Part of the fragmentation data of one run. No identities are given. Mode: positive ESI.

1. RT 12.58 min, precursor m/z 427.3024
90.975: 15.8%; 120.106: 20.9%; 158.966: 13.5%; 162.077: 15.3%; 177.090: 10.0%; 178.968: 10.7%; 184.882: 10.5%; 205.915: 21.2%; 230.168: 10.2%; 314.090: 11.6%; 329.075: 12.3%; 357.156: 16.1%; 425.288: 17.0%; 427.302: 100.0%.

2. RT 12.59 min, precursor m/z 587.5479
90.976: 15.2%; 133.083: 14.0%; 176.065: 12.4%; 184.885: 12.4%; 188.967: 14.0%; 208.889: 13.3%; 216.926: 24.8%; 226.952: 11.3%; 226.995: 15.4%; 267.098: 12.4%; 310.833: 12.9%; 383.054: 11.7%; 563.433: 11.7%; 587.541: 100.0%.

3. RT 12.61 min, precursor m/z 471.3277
82.951: 8.2%; 176.065: 12.4%; 194.910: 8.3%; 218.923: 12.6%; 269.997: 8.3%; 342.118: 8.5%; 346.315: 8.9%; 391.991: 8.9%; 405.186: 10.8%; 406.388: 8.9%; 407.189: 9.5%; 427.217: 10.9%; 469.397: 12.4%; 471.330: 100.0%.

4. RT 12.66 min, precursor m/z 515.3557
116.082: 17.4%; 176.063: 17.4%; 240.980: 13.2%; 245.114: 12.7%; 256.262: 14.8%; 308.831: 15.5%; 311.285: 12.7%; 339.157: 14.6%; 370.368: 14.6%; 379.788: 15.3%; 450.350: 13.9%; 469.330: 13.2%; 513.437: 12.9%; 515.354: 100.0%.

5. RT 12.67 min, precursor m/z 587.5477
104.043: 16.1%; 158.967: 16.1%; 216.921: 17.9%; 222.976: 14.4%; 230.986: 17.6%; 259.912: 13.6%; 309.166: 12.8%; 349.110: 13.4%; 364.022: 14.1%; 541.174: 13.1%; 545.358: 13.4%; 565.369: 16.9%; 585.578: 16.6%; 587.547: 100.0%.

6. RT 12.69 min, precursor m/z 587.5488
139.082: 17.5%; 175.023: 17.5%; 176.072: 18.2%; 181.962: 15.6%; 202.128: 17.7%; 209.016: 15.9%; 218.913: 14.6%; 226.950: 16.7%; 282.282: 14.0%; 304.103: 15.3%; 386.998: 14.8%; 435.048: 14.0%; 576.437: 23.0%; 587.549: 100.0%.

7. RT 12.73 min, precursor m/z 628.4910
90.978: 5.8%; 158.968: 5.3%; 215.772: 6.1%; 348.981: 5.5%; 394.870: 5.6%; 518.251: 5.4%; 526.442: 5.4%; 550.417: 5.3%; 560.502: 100.0%; 560.899: 5.6%; 561.505: 34.2%; 562.515: 16.2%; 625.340: 7.7%; 626.902: 5.4%.

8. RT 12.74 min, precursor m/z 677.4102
90.979: 16.1%; 131.037: 12.6%; 135.003: 16.9%; 181.954: 12.0%; 215.066: 15.6%; 225.023: 12.2%; 256.909: 12.2%; 306.907: 13.1%; 329.159: 12.2%; 345.240: 12.2%; 560.503: 17.1%; 641.952: 13.5%; 674.307: 14.6%; 677.406: 100.0%.

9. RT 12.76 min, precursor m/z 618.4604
103.014: 45.7%; 226.954: 56.7%; 342.230: 55.9%; 354.200: 59.0%; 355.271: 47.2%; 371.883: 40.9%; 560.502: 100.0%; 561.505: 64.6%; 573.360: 40.9%; 594.892: 52.0%; 615.585: 63.0%; 616.482: 45.7%; 616.520: 48.8%; 616.673: 48.0%.

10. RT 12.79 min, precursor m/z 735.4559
108.086: 11.0%; 158.965: 18.3%; 184.070: 20.7%; 191.031: 15.2%; 206.118: 12.5%; 226.956: 24.7%; 287.101: 10.6%; 310.882: 10.1%; 341.105: 9.9%; 370.962: 10.1%; 562.944: 12.6%; 663.485: 10.8%; 700.974: 10.4%; 735.450: 100.0%.

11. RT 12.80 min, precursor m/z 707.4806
90.973: 12.6%; 132.959: 11.8%; 184.072: 13.3%; 200.947: 12.1%; 247.213: 13.3%; 399.225: 12.1%; 512.985: 11.8%; 628.951: 11.8%; 639.494: 100.0%; 640.429: 12.8%; 640.498: 37.2%; 641.492: 33.6%; 642.493: 12.1%; 705.443: 12.1%.

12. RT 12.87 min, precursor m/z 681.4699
92.981: 13.7%; 147.073: 13.1%; 175.026: 12.3%; 181.172: 12.3%; 206.895: 12.3%; 299.975: 13.1%; 337.298: 12.1%; 398.148: 12.7%; 446.223: 13.5%; 613.484: 100.0%; 614.493: 51.3%; 615.495: 36.2%; 678.418: 13.7%; 679.401: 11.5%.

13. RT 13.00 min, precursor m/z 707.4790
184.073: 15.5%; 359.257: 11.6%; 359.283: 10.7%; 409.371: 15.5%; 537.408: 13.4%; 565.356: 10.9%; 607.383: 16.4%; 638.475: 10.9%; 639.490: 100.0%; 640.495: 44.8%; 640.813: 13.0%; 641.495: 23.6%; 642.510: 11.1%; 705.484: 15.0%.

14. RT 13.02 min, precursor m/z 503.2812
168.081: 13.1%; 236.848: 10.0%; 295.183: 8.8%; 329.186: 10.4%; 353.244: 12.4%; 398.372: 10.6%; 437.222: 10.8%; 457.280: 37.8%; 458.272: 19.7%; 458.302: 11.6%; 472.777: 10.0%; 500.363: 9.2%; 501.186: 10.6%; 503.281: 100.0%.

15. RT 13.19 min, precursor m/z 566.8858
56.037: 10.0%; 69.891: 8.8%; 87.046: 11.8%; 90.975: 18.7%; 158.965: 59.8%; 219.209: 10.5%; 226.950: 100.0%; 227.947: 16.8%; 270.274: 9.2%; 282.279: 11.5%; 324.893: 10.3%; 327.337: 11.0%; 362.927: 10.7%; 500.127: 11.2%.

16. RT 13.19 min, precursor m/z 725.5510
146.981: 19.2%; 216.919: 23.4%; 218.921: 29.2%; 224.021: 12.2%; 226.948: 17.3%; 320.855: 16.5%; 339.863: 12.9%; 481.556: 14.4%; 542.485: 37.2%; 543.493: 27.3%; 544.489: 26.3%; 666.482: 100.0%; 667.488: 45.0%; 725.554: 51.1%.

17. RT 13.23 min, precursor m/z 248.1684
51.020: 13.1%; 59.029: 13.5%; 69.017: 9.0%; 83.058: 9.3%; 95.056: 12.4%; 107.064: 14.5%; 124.087: 100.0%; 125.087: 14.9%; 136.083: 10.9%; 147.077: 10.7%; 148.055: 8.2%; 148.090: 21.3%; 149.081: 9.5%; 206.134: 9.1%.

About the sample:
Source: Mus musculus
Instrument: maXis
Preparation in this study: Tissue and swab extracts in ethanol-water (9:1) or methanol-water (1:1) with sulfa drug internal standards; reverse phase C18 LC-MS, ESI positive, maXis impact HD QTOF.
Health: healthy
Genotype: specific pathogen free
Method: extraction ethanol-water (9:1); C18 positive ESI
Extract: ethanol-water (9:1)
Sex: female
Data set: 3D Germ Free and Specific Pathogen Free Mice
